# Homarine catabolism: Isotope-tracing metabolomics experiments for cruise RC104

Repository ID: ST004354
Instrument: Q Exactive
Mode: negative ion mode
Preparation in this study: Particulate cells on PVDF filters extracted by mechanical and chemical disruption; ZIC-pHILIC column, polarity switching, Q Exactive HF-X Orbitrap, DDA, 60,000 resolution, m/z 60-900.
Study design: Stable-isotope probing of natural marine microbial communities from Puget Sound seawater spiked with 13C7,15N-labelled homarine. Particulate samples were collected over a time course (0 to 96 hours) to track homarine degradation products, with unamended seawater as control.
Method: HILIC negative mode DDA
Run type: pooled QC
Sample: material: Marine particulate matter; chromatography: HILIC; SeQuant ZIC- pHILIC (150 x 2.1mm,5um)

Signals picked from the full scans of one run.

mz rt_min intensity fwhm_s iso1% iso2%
196.0357 23.85 2.4e4 6 - -
146.0462 23.87 3.9e4 35 - -
229.0728 23.88 3.5e4 21 - -
181.0360 23.88 3.4e4 24 - -
61.0203 23.88 3.1e4 13 - -
124.9981 23.88 2.9e4 12 - -
129.0910 23.90 4.0e4 42 - -
182.9549 23.91 7.4e4 20 - -
212.0175 23.91 3.5e4 33 - -
163.0697 23.91 3.2e4 28 - -
122.0712 23.93 6.0e4 17 - -
114.9851 23.93 5.6e4 16 - -
142.9621 23.93 5.4e4 15 - -
161.0824 23.93 5.0e4 17 - -
215.0570 23.93 4.7e4 19 - -
206.0678 23.94 7.9e4 27 - -
151.0333 23.94 6.1e4 12 - -
230.0681 23.94 5.7e4 23 - -
204.0885 23.94 5.7e4 11 - -
103.0024 23.94 5.7e4 22 - -
184.0355 23.94 5.6e4 10 - -
193.0360 23.94 5.4e4 7 - -
121.0144 23.94 5.2e4 7 - -
226.0731 23.94 4.6e4 22 - -
248.9274 23.94 4.4e4 8 - -
247.9304 23.94 4.2e4 6 - -
152.0820 23.94 3.6e4 22 - -
160.9639 23.96 4.5e4 14 - -
178.0726 23.98 6.2e4 22 - -
164.0649 23.98 5.8e4 14 - -
174.0414 23.98 5.6e4 22 - -
61.0167 24.00 1.1e5 17 - -
233.0677 24.00 5.4e4 19 - -
139.0615 24.00 5.0e4 27 - -
130.0499 24.00 3.7e4 6 - -
95.0602 24.01 9.5e4 23 - -
160.0620 24.01 9.2e4 42 - -
179.0454 24.01 8.5e4 19 - -
147.0189 24.01 7.0e4 19 - -
228.0887 24.01 6.8e4 53 - -
162.0776 24.01 6.0e4 28 - -
288.8868 24.01 4.7e4 19 - -
111.0381 24.01 4.1e4 10 - -
131.0448 24.03 7.4e4 12 - -
141.9653 24.03 4.7e4 20 - -
500.8155 24.05 8.6e4 9 - -
63.9995 24.05 5.4e4 7 - -
136.0393 24.05 5.0e4 12 - -
192.0772 24.07 8.5e4 26 - -
188.0457 24.07 6.6e4 13 - -
100.0221 24.07 4.8e4 27 - -
153.0660 24.09 1.1e5 33 - -
147.0554 24.09 1.1e5 17 - -
196.9351 24.09 1.1e5 29 - -
165.0296 24.09 1.0e5 23 - -
216.0886 24.09 1.0e5 58 - -
106.0159 24.09 9.5e4 16 - -
133.0590 24.09 9.1e4 10 - -
196.0722 24.09 9.1e4 28 - -
185.0462 24.09 8.2e4 25 - -
244.0837 24.09 7.9e4 12 - -
163.0253 24.09 7.3e4 9 - -
126.0662 24.09 7.1e4 14 - -
115.0290 24.09 7.0e4 14 - -
87.0268 24.09 6.8e4 14 - -
198.0514 24.09 6.8e4 25 - -
132.0292 24.09 6.5e4 13 - -
208.0723 24.09 6.5e4 13 - -
107.0368 24.09 6.2e4 48 - -
108.0079 24.09 6.2e4 5 - -
246.0994 24.09 5.9e4 15 - -
176.0650 24.09 5.6e4 11 - -
124.9981 24.09 5.2e4 9 - -
200.0572 24.11 7.6e4 20 - -
164.0569 24.11 7.5e4 13 - -
145.0245 24.11 6.9e4 9 - -
159.0403 24.11 6.7e4 16 - -
146.0461 24.11 6.3e4 17 - -
178.0250 24.11 6.0e4 12 - -
124.0029 24.11 5.8e4 18 - -
156.0557 24.11 5.3e4 13 - -
258.9092 24.12 1.1e5 27 - -
108.0443 24.12 9.2e4 20 - -
220.0836 24.12 7.5e4 15 - -
97.0112 24.12 5.7e4 13 - -
153.0409 24.14 9.1e4 54 - -
148.0143 24.14 7.7e4 25 - -
158.0463 24.14 7.4e4 7 - -
193.0361 24.14 7.3e4 11 - -
96.0442 24.14 6.8e4 34 - -
235.0835 24.14 6.7e4 19 - -
61.0021 24.14 6.5e4 12 - -
183.0516 24.14 6.4e4 20 - -
378.8735 24.14 6.0e4 14 - -
186.0514 24.14 5.6e4 14 - -
225.0626 24.14 5.3e4 7 - -
128.0090 24.14 5.1e4 14 - -
216.0523 24.15 6.4e4 18 - -
195.0517 24.17 9.8e4 28 - -
93.0446 24.17 9.7e4 28 - -
83.0319 24.17 8.8e4 13 - -
143.1067 24.17 8.7e4 23 - -
232.0837 24.17 8.6e4 28 - -
84.0442 24.17 5.8e4 24 - -
172.0508 24.18 1.1e5 34 - -
99.0075 24.18 8.9e4 19 - -
108.0384 24.18 7.4e4 18 - -
184.0066 24.18 6.8e4 7 - -
61.0360 24.18 6.7e4 18 - -
223.0832 24.20 8.5e4 23 - -
61.0075 24.20 6.9e4 15 - -
115.0389 24.21 9.7e4 32 - -
500.8155 24.21 9.2e4 12 - -
173.0825 24.21 7.2e4 26 - -
146.0543 24.21 6.9e4 26 - -
99.9766 24.23 1.0e5 14 - -
112.0266 24.23 8.2e4 23 - -
92.0493 24.23 7.8e4 4 - -
93.0195 24.23 6.6e4 7 - -
524.8302 24.23 6.1e4 12 - -
146.0714 24.25 1.1e5 20 - -
138.0186 24.25 9.8e4 34 - -
169.0610 24.25 9.7e4 18 - -
94.9125 24.25 8.7e4 47 - -
98.0428 24.25 8.2e4 16 - -
131.0448 24.25 7.3e4 7 - -
204.0521 24.25 6.8e4 14 - -
162.4242 24.25 6.3e4 12 - -
151.0138 24.26 8.3e4 31 - -
311.9065 24.26 8.1e4 9 - -
107.0368 24.26 7.7e4 6 - -
121.0270 24.28 9.8e4 35 - -
122.0429 24.28 9.2e4 25 - -
144.0193 24.28 7.5e4 23 - -
165.0491 24.28 6.9e4 26 - -
523.8197 24.28 6.2e4 12 - -
184.0721 24.30 1.0e5 21 - -
169.0247 24.30 1.0e5 28 - -
164.0821 24.30 9.7e4 12 - -
231.9424 24.30 9.7e4 9 - -
90.9901 24.30 7.7e4 5 - -
61.9981 24.30 7.3e4 24 - -
199.0620 24.30 7.2e4 36 - -
322.3934 24.30 7.0e4 8 - -
85.0282 24.33 9.6e4 35 - -
174.0414 24.33 7.5e4 18 - -
82.0160 24.33 6.8e4 9 - -
220.0836 24.33 6.6e4 6 - -
486.8549 24.34 8.3e4 7 - -
80.0129 24.34 7.6e4 12 - -
138.0379 24.36 1.1e5 22 - -
198.0514 24.36 1.0e5 8 - -
332.9011 24.36 8.8e4 20 - -
305.9197 24.37 1.2e5 10 - -
297.9146 24.39 1.1e5 9 - -
75.0187 24.39 1.0e5 8 - -
233.0677 24.39 9.9e4 8 - -
112.0222 24.39 8.9e4 39 - -
157.0246 24.39 8.9e4 24 - -
789.4028 24.40 1.1e5 10 - -
223.0834 24.40 1.0e5 10 - -
93.0275 24.40 1.0e5 28 - -
205.1593 24.42 9.8e4 4 - -
271.9140 24.42 7.3e4 12 - -
208.0723 24.43 7.7e4 15 - -
82.0160 24.45 1.1e5 19 - -
568.8140 24.45 8.3e4 8 - -
84.0209 24.45 6.8e4 7 - -
101.9821 24.45 6.2e4 13 - -
125.0709 24.47 9.1e4 10 - -
142.0136 24.49 1.1e5 8 - -
527.3305 24.49 9.8e4 20 - -
169.9675 24.49 9.3e4 7 - -
131.0447 24.49 9.0e4 9 - -
61.0140 24.51 8.6e4 30 - -
162.9206 24.51 7.3e4 14 - -
80.0241 24.52 9.0e4 12 - -
125.9793 24.52 7.9e4 11 - -
134.9721 24.54 1.1e5 17 - -
897.7039 24.54 1.1e5 4 - -
486.8548 24.55 1.2e5 10 - -
556.8065 24.55 9.5e4 18 - -
747.7885 24.57 1.1e5 24 - -
184.0721 24.57 9.9e4 7 - -
85.0282 24.57 7.7e4 8 - -
119.0352 24.58 1.0e5 48 - -
143.1067 24.58 9.1e4 7 - -
125.9795 24.59 1.1e5 7 - -
108.0442 24.59 1.1e5 17 - -
860.0466 24.59 1.0e5 13 - -
151.0140 24.61 1.1e5 13 - -
125.0709 24.61 9.7e4 4 - -
274.9261 24.62 1.1e5 9 - -
162.9976 24.62 8.9e4 25 - -
114.0297 24.64 1.1e5 6 - -
873.3782 24.64 1.1e5 9 - -
383.8892 24.64 1.0e5 21 - -
112.0266 24.64 9.9e4 6 - -
822.7526 24.64 7.8e4 10 - -
305.9197 24.65 1.1e5 17 - -
416.8993 24.65 1.1e5 11 - -
210.0515 24.68 1.0e5 6 - -
730.7839 24.68 9.5e4 8 - -
139.9931 24.70 1.1e5 21 - -
231.9424 24.70 1.0e5 19 - -
96.0442 24.70 8.2e4 15 - -
61.0166 24.71 8.8e4 8 - -
174.0300 24.71 8.0e4 7 - -
655.7900 24.73 1.1e5 6 - -
702.7929 24.73 9.7e4 5 - -
141.0005 24.73 9.6e4 5 - -
197.0674 24.74 1.2e5 6 - -
153.0660 24.75 1.1e5 18 - -
683.7741 24.75 1.1e5 15 129 -
704.1059 24.75 9.4e4 6 - -
813.7337 24.78 1.1e5 7 - -
112.0222 24.80 1.1e5 9 - -
574.8197 24.80 1.1e5 30 - -
219.0882 24.82 1.1e5 6 - -
758.7799 24.82 8.4e4 6 - -
864.7190 24.84 1.0e5 7 - -
157.0609 24.84 1.0e5 7 - -
200.0573 24.84 8.3e4 7 - -
83.0319 24.84 6.7e4 7 - -
